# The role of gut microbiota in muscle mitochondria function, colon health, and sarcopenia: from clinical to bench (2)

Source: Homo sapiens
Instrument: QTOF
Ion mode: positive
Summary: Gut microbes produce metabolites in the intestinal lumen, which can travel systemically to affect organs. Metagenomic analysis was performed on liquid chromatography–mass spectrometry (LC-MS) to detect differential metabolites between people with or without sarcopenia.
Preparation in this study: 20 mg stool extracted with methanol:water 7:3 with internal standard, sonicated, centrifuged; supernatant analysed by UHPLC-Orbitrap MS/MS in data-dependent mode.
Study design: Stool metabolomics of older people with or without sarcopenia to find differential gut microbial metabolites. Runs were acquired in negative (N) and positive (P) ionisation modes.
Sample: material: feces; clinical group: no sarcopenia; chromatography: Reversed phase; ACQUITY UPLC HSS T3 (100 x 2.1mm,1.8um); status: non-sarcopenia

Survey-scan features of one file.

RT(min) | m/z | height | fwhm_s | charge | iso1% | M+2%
0.89 | 161.0 | 1.2e4 | 5 | 1 | 13 | 14
0.89 | 129.0 | 5.8e3 | 6 | - | - | -
0.89 | 137.0 | 3.1e3 | 2 | - | - | -
0.89 | 381.0 | 3.0e3 | 3 | 1 | 38 | -
0.89 | 397.0 | 2.5e3 | 2 | 1 | 26 | 22
0.89 | 319.0 | 2.0e3 | 3 | 1 | 22 | -
0.89 | 255.0 | 5.9e4 | 6 | 1 | 5 | 6
0.89 | 177.0 | 3.7e4 | 7 | - | - | -
0.89 | 86.1 | 2.7e4 | 3 | 1 | 4 | -
0.89 | 90.0 | 6.6e3 | 4 | - | - | -
0.89 | 84.1 | 2.9e3 | 7 | - | - | -
0.89 | 259.0 | 2.7e3 | 4 | - | - | -
0.90 | 188.2 | 1.3e4 | 3 | 1 | 6 | -
0.90 | 121.5 | 2.3e3 | 7 | - | - | -
0.92 | 287.2 | 5.7e3 | 3 | 1 | 13 | -
0.92 | 101.0 | 4.8e3 | 15 | - | - | -
0.92 | 116.1 | 4.3e3 | 4 | - | - | -
0.92 | 202.2 | 4.1e3 | 3 | 1 | 11 | -
0.93 | 82.5 | 3.1e3 | 7 | - | - | -
0.94 | 102.1 | 2.3e3 | 3 | - | - | -
0.94 | 118.1 | 1.1e4 | 3 | - | - | -
0.94 | 121.1 | 1.0e4 | 9 | - | - | -
0.94 | 94.1 | 9.1e3 | 3 | 1 | 7 | -
0.94 | 90.5 | 4.4e3 | 12 | - | - | -
0.94 | 143.1 | 2.4e3 | 2 | - | - | -
0.95 | 72.1 | 3.0e4 | 3 | - | - | -
0.95 | 138.1 | 1.5e4 | 3 | 1 | 7 | 9
0.95 | 137.0 | 4.7e3 | 12 | 1 | 15 | 20
0.95 | 176.1 | 2.8e3 | 3 | - | - | -
0.95 | 246.2 | 2.3e3 | 3 | - | - | -
0.95 | 159.1 | 2.0e3 | 3 | - | - | -
0.96 | 98.0 | 1.1e4 | 13 | 1 | 12 | 16
0.96 | 118.1 | 3.6e3 | 3 | - | - | -
0.96 | 132.1 | 2.5e3 | 4 | - | - | -
0.96 | 258.0 | 2.0e3 | 7 | - | - | -
0.97 | 59.0 | 3.3e3 | 13 | - | - | -
0.97 | 64.0 | 2.9e3 | 12 | - | - | -
0.98 | 252.0 | 7.6e3 | 7 | 1 | 8 | 5
0.99 | 160.1 | 4.9e5 | 3 | 1 | 6 | -
0.99 | 101.1 | 6.1e3 | 3 | - | - | -
0.99 | 79.0 | 4.4e5 | 13 | 1 | 1 | 3
0.99 | 193.0 | 3.4e3 | 9 | - | - | -
0.99 | 144.1 | 3.1e3 | 3 | - | - | -
1.00 | 146.2 | 4.5e4 | 1 | 1 | 6 | -
1.00 | 179.1 | 1.2e4 | 1 | 1 | 8 | -
1.00 | 265.1 | 2.3e3 | 3 | - | - | -
1.01 | 121.1 | 1.0e4 | 4 | - | - | -
1.03 | 145.1 | 2.1e5 | 2 | 1 | 1 | -
1.03 | 86.1 | 1.4e5 | 3 | 1 | 3 | -
1.03 | 128.1 | 1.9e4 | 2 | 1 | 6 | -
1.03 | 167.1 | 2.2e3 | 2 | - | - | -
1.04 | 175.1 | 2.5e3 | 3 | - | - | -
1.05 | 138.1 | 4.9e3 | 12 | - | - | -
1.08 | 139.1 | 2.8e3 | 3 | - | - | -
1.09 | 230.2 | 4.1e4 | 1 | 1 | 8 | -
1.10 | 922.0 | 1.7e5 | 19 | 1 | 11 | -
1.11 | 180.1 | 1.8e4 | 1 | 1 | 14 | 3
1.11 | 231.2 | 2.3e3 | 1 | - | - | -
1.12 | 124.0 | 2.7e4 | 2 | - | - | -
1.12 | 132.1 | 2.0e4 | 2 | 1 | 4 | -
1.12 | 159.1 | 1.0e4 | 2 | - | - | -
1.12 | 150.1 | 2.9e3 | 2 | - | - | -
1.13 | 137.0 | 4.3e4 | 2 | - | - | -
1.13 | 182.1 | 7.7e3 | 3 | 1 | 11 | -
1.13 | 227.1 | 4.9e3 | 2 | - | - | -
1.13 | 136.1 | 3.0e3 | 3 | - | - | -
1.13 | 165.1 | 2.7e3 | 6 | 1 | 15 | -
1.14 | 145.1 | 8.0e4 | 2 | 1 | 5 | -
1.14 | 124.0 | 1.7e4 | 1 | - | - | -
1.14 | 128.1 | 7.2e3 | 2 | - | - | -
1.14 | 165.1 | 4.8e3 | 3 | 1 | 8 | -
1.14 | 258.2 | 2.0e3 | 3 | - | - | -
1.14 | 116.1 | 2.4e3 | 2 | - | - | -
1.15 | 136.1 | 1.2e4 | 4 | 1 | 7 | -
1.15 | 337.1 | 7.0e3 | 3 | 1 | 10 | -
1.16 | 252.0 | 3.7e3 | 6 | - | - | -
1.17 | 125.0 | 7.4e3 | 2 | - | - | -
1.17 | 170.1 | 3.3e3 | 3 | - | - | -
1.18 | 142.1 | 2.5e4 | 2 | 1 | 9 | -
1.18 | 153.0 | 2.1e4 | 3 | 1 | 6 | -
1.18 | 97.0 | 3.4e3 | 3 | - | - | -
1.19 | 159.2 | 4.3e5 | 4 | 1 | 7 | -
1.19 | 86.1 | 1.2e5 | 6 | 1 | 3 | -
1.20 | 132.1 | 5.4e4 | 3 | 1 | 4 | -
1.20 | 103.1 | 2.9e3 | 7 | - | - | -
1.20 | 230.1 | 2.1e3 | 3 | - | - | -
1.23 | 229.2 | 2.8e3 | 3 | - | - | -
1.23 | 161.0 | 3.0e3 | 5 | 1 | 9 | -
1.25 | 165.1 | 4.1e3 | 15 | 1 | 7 | -
1.26 | 137.0 | 8.1e3 | 1 | - | - | -
1.26 | 178.1 | 3.9e3 | 3 | 1 | 8 | -
1.26 | 189.2 | 3.4e3 | 4 | 1 | 8 | -
1.27 | 196.1 | 3.1e3 | 5 | 1 | 11 | -
1.28 | 427.2 | 5.6e3 | 2 | 1 | 18 | -
1.28 | 307.0 | 2.0e3 | 4 | - | - | -
1.29 | 137.0 | 3.2e4 | 3 | 1 | 2 | -
1.29 | 189.0 | 4.9e3 | 3 | 1 | 8 | 6
1.29 | 264.1 | 4.6e3 | 4 | 1 | 18 | -
1.29 | 291.1 | 4.0e3 | 3 | 1 | 10 | -
1.29 | 269.1 | 2.9e3 | 3 | 1 | 16 | -
1.30 | 121.1 | 3.3e3 | 5 | - | - | -
1.31 | 411.2 | 4.9e3 | 10 | 1 | 15 | 6
1.32 | 152.1 | 6.6e3 | 4 | - | - | -
1.32 | 284.1 | 3.6e3 | 3 | 1 | 10 | -
1.33 | 244.2 | 3.2e3 | 5 | 1 | 12 | -
1.33 | 185.1 | 2.5e3 | 5 | - | - | -
1.34 | 160.1 | 4.8e3 | 3 | - | - | -
1.35 | 160.1 | 9.3e3 | 5 | - | - | -
1.36 | 182.1 | 2.4e3 | 4 | - | - | -
1.37 | 189.2 | 2.8e3 | 5 | 1 | 15 | 14
1.38 | 145.1 | 4.7e3 | 24 | - | - | -
1.41 | 160.1 | 7.8e3 | 2 | - | - | -
1.43 | 137.0 | 4.4e3 | 7 | - | - | -
1.45 | 203.1 | 3.0e3 | 5 | - | - | -
1.45 | 185.1 | 2.7e3 | 5 | 1 | 13 | -
1.46 | 922.0 | 1.8e5 | 20 | 1 | 11 | -
1.46 | 99.0 | 4.5e4 | 12 | - | - | -
1.47 | 121.1 | 3.0e3 | 5 | 1 | 13 | -
1.48 | 434.2 | 3.7e4 | 5 | 1 | 12 | 5
1.48 | 174.1 | 1.0e4 | 3 | 1 | 9 | -
1.51 | 99.0 | 5.1e4 | 5 | - | - | -
1.53 | 174.0 | 9.3e3 | 2 | - | - | -
1.57 | 178.1 | 1.8e4 | 2 | 1 | 8 | -
1.58 | 99.0 | 5.3e4 | 3 | - | - | -
1.61 | 382.1 | 5.3e3 | 4 | 1 | 20 | -
1.64 | 174.1 | 3.0e4 | 4 | 1 | 7 | -
1.64 | 319.1 | 2.5e3 | 8 | - | - | -
1.65 | 174.0 | 1.2e4 | 47 | 1 | 18 | -
1.65 | 215.0 | 3.3e3 | 62 | 1 | 10 | -
1.65 | 173.0 | 2.4e3 | 56 | - | - | -
1.66 | 99.0 | 5.7e4 | 4 | - | - | -
1.66 | 114.9 | 8.4e3 | 67 | - | - | -
1.66 | 481.2 | 4.2e3 | 13 | 1 | 16 | -
1.66 | 159.0 | 3.6e3 | 58 | - | - | -
1.66 | 157.0 | 3.6e3 | 89 | - | - | -
1.67 | 142.1 | 8.5e3 | 4 | 1 | 7 | -
1.68 | 72.9 | 3.9e3 | 71 | - | - | -
1.68 | 269.1 | 3.2e3 | 1 | 1 | 18 | -
1.68 | 150.1 | 2.4e3 | 4 | - | - | -
1.69 | 268.1 | 6.9e4 | 2 | 1 | 7 | 1
1.70 | 136.1 | 1.0e4 | 3 | 1 | 6 | -
1.70 | 224.1 | 3.6e3 | 4 | 1 | 14 | -
1.70 | 160.1 | 3.6e3 | 4 | - | - | -
1.71 | 153.0 | 2.4e3 | 5 | - | - | -
1.72 | 171.0 | 6.4e3 | 5 | - | - | -
1.72 | 246.0 | 3.0e3 | 5 | 1 | 11 | -
1.74 | 173.2 | 2.5e4 | 1 | - | - | -
1.74 | 319.1 | 1.0e4 | 4 | 1 | 11 | 4
1.77 | 99.0 | 5.2e4 | 5 | - | - | -
1.78 | 173.2 | 2.4e5 | 4 | 1 | 6 | -
1.78 | 86.1 | 1.6e4 | 5 | 1 | 6 | 4
1.78 | 156.1 | 7.4e3 | 4 | 1 | 11 | -
1.79 | 252.1 | 3.0e3 | 4 | 1 | 20 | -
1.80 | 485.2 | 2.3e3 | 12 | - | - | -
1.81 | 120.1 | 1.1e5 | 4 | 1 | 5 | -
1.81 | 166.1 | 8.6e4 | 3 | 1 | 6 | 1
1.81 | 103.1 | 8.7e3 | 4 | 1 | 7 | 6
1.81 | 131.0 | 3.5e3 | 2 | - | - | -
1.81 | 264.1 | 2.6e3 | 3 | - | - | -
1.81 | 77.0 | 2.6e3 | 4 | - | - | -
1.81 | 107.0 | 2.1e3 | 4 | - | - | -
1.82 | 131.1 | 2.9e3 | 4 | - | - | -
1.85 | 169.1 | 2.6e3 | 1 | - | - | -
1.88 | 99.0 | 5.3e4 | 8 | - | - | -
1.88 | 169.1 | 9.6e3 | 3 | 1 | 8 | -
1.88 | 154.0 | 2.1e3 | 5 | 1 | 14 | -
1.90 | 156.0 | 6.6e3 | 84 | - | - | -
1.90 | 140.0 | 6.3e3 | 105 | 1 | 12 | -
1.90 | 231.1 | 2.0e3 | 4 | - | - | -
1.92 | 236.1 | 2.3e3 | 4 | - | - | -
1.93 | 99.0 | 5.2e4 | 3 | - | - | -
1.93 | 319.1 | 1.1e4 | 6 | 1 | 10 | 3
1.95 | 121.1 | 1.1e4 | 72 | - | - | -
1.96 | 100.1 | 6.2e4 | 3 | 1 | 4 | -
1.96 | 122.1 | 2.0e3 | 3 | - | - | -
1.97 | 213.1 | 2.6e3 | 3 | - | - | -
1.99 | 231.2 | 2.4e3 | 2 | - | - | -
2.01 | 393.2 | 2.6e3 | 16 | - | - | -
2.02 | 195.1 | 5.0e3 | 2 | - | - | -
2.02 | 217.1 | 8.9e3 | 2 | 1 | 7 | -
2.02 | 182.1 | 4.2e3 | 3 | - | - | -
2.02 | 269.1 | 3.4e3 | 3 | 1 | 12 | -
2.02 | 111.0 | 3.3e3 | 3 | 1 | 8 | -
2.02 | 160.1 | 2.7e3 | 3 | - | - | -
2.06 | 220.1 | 3.3e4 | 3 | 1 | 6 | 1
2.06 | 242.1 | 1.2e4 | 3 | 1 | 9 | -
2.06 | 203.2 | 7.4e3 | 3 | 1 | 9 | -
2.07 | 99.0 | 5.0e4 | 11 | - | - | -
2.08 | 295.2 | 2.0e3 | 2 | 1 | 17 | -
2.09 | 922.0 | 1.6e5 | 4 | - | - | -
2.09 | 281.2 | 2.2e4 | 3 | 1 | 11 | -
2.13 | 127.0 | 2.4e3 | 3 | - | - | -
2.14 | 311.1 | 4.0e3 | 3 | 1 | 11 | -
2.14 | 306.1 | 2.0e3 | 3 | - | - | -
2.15 | 922.0 | 1.5e5 | 3 | - | - | -
2.15 | 181.1 | 4.4e3 | 3 | 1 | 11 | -
2.17 | 213.1 | 2.3e3 | 3 | - | - | -
2.17 | 231.2 | 7.7e3 | 3 | 1 | 11 | -
2.18 | 457.1 | 1.4e4 | 4 | 1 | 13 | -
2.18 | 452.2 | 9.3e3 | 3 | 1 | 14 | 4
